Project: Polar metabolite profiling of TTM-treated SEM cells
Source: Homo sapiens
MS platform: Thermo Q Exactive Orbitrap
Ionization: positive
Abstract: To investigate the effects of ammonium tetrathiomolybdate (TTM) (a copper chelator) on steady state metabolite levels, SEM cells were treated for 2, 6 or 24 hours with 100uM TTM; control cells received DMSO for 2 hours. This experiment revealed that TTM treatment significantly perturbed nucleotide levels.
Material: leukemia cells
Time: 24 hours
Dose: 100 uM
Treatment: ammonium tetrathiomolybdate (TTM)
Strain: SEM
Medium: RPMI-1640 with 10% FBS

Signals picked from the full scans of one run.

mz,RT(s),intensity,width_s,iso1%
271.093,301,3.4e5,36,-
328.104,301,3.0e5,24,-
213.124,301,2.9e5,23,-
237.088,301,2.8e5,22,-
287.088,301,2.7e5,22,-
358.143,301,2.6e5,8,-
267.098,301,2.5e5,56,-
185.056,301,2.3e5,40,-
817.936,301,2.3e5,96,-
280.082,301,1.9e5,14,-
287.077,301,1.7e5,11,-
249.088,301,1.6e5,15,-
274.275,301,1.4e5,16,-
311.088,301,1.3e5,13,-
109.076,302,4.3e5,31,-
186.088,302,3.3e5,32,-
325.104,302,2.9e5,29,-
319.021,302,2.9e5,18,-
253.082,302,2.2e5,60,-
367.060,302,2.1e5,10,-
323.088,302,2.1e5,24,-
350.109,302,2.0e5,29,-
424.365,302,1.9e5,23,-
254.114,302,1.9e5,16,-
140.082,302,1.6e5,24,-
367.006,302,1.6e5,28,-
352.061,302,1.5e5,21,-
244.130,302,1.4e5,15,-
366.076,302,1.4e5,15,-
830.909,302,1.2e5,10,-
160.061,303,7.6e5,38,-
187.061,303,5.8e5,29,-
329.116,303,4.9e5,13,-
316.103,303,3.0e5,44,-
288.083,303,2.9e5,15,-
283.093,303,2.7e5,39,-
295.093,303,1.8e5,31,-
271.039,303,1.6e5,15,-
762.596,303,1.4e5,6,-
315.083,304,3.3e5,14,-
327.119,304,2.9e5,45,-
357.111,304,2.6e5,13,-
233.086,304,2.4e5,44,-
358.114,304,2.0e5,39,-
251.070,304,1.8e5,25,-
247.101,304,1.7e5,52,-
338.035,304,1.6e5,11,-
269.077,304,1.5e5,8,-
365.208,304,1.5e5,13,-
277.201,304,1.4e5,9,-
279.098,304,1.4e5,10,-
152.071,305,2.8e5,41,-
140.035,305,2.2e5,43,-
326.088,305,2.2e5,34,-
746.608,305,1.8e5,22,-
663.456,305,1.6e5,8,-
155.107,305,1.3e5,9,-
344.098,306,4.2e5,39,-
87.044,306,3.5e5,14,-
197.045,306,3.5e5,20,-
330.119,306,2.3e5,44,-
148.061,306,1.8e5,48,-
774.638,306,1.4e5,16,-
114.055,307,5.0e5,60,-
154.098,307,3.3e5,37,-
151.097,307,2.8e5,45,-
140.071,307,2.6e5,43,-
380.338,307,1.8e5,85,-
362.109,307,1.4e5,46,-
169.069,307,1.3e5,29,-
448.365,307,1.2e5,10,-
322.094,307,1.2e5,5,-
255.098,309,4.3e5,64,-
226.072,309,4.2e5,61,-
178.072,309,2.4e5,25,-
82.053,309,2.3e5,37,-
91.107,309,2.2e5,13,-
158.045,309,2.2e5,22,-
346.151,309,2.0e5,10,-
260.095,309,1.6e5,5,-
192.066,309,1.6e5,17,-
758.571,309,1.4e5,10,-
357.130,309,1.3e5,10,-
110.060,309,1.3e5,6,-
298.093,310,2.8e5,47,-
227.067,310,1.6e5,31,-
217.098,310,1.4e5,9,-
202.108,310,1.2e5,16,-
212.056,311,6.2e5,31,-
103.039,311,6.0e5,41,-
276.196,311,3.9e5,53,-
560.048,311,3.8e5,14,-
124.040,311,3.6e5,52,-
567.065,311,2.9e5,16,-
185.045,311,2.8e5,51,-
322.114,311,2.3e5,49,-
246.117,311,2.0e5,44,-
356.099,311,2.0e5,33,-
355.065,311,1.7e5,32,-
226.119,311,1.6e5,29,-
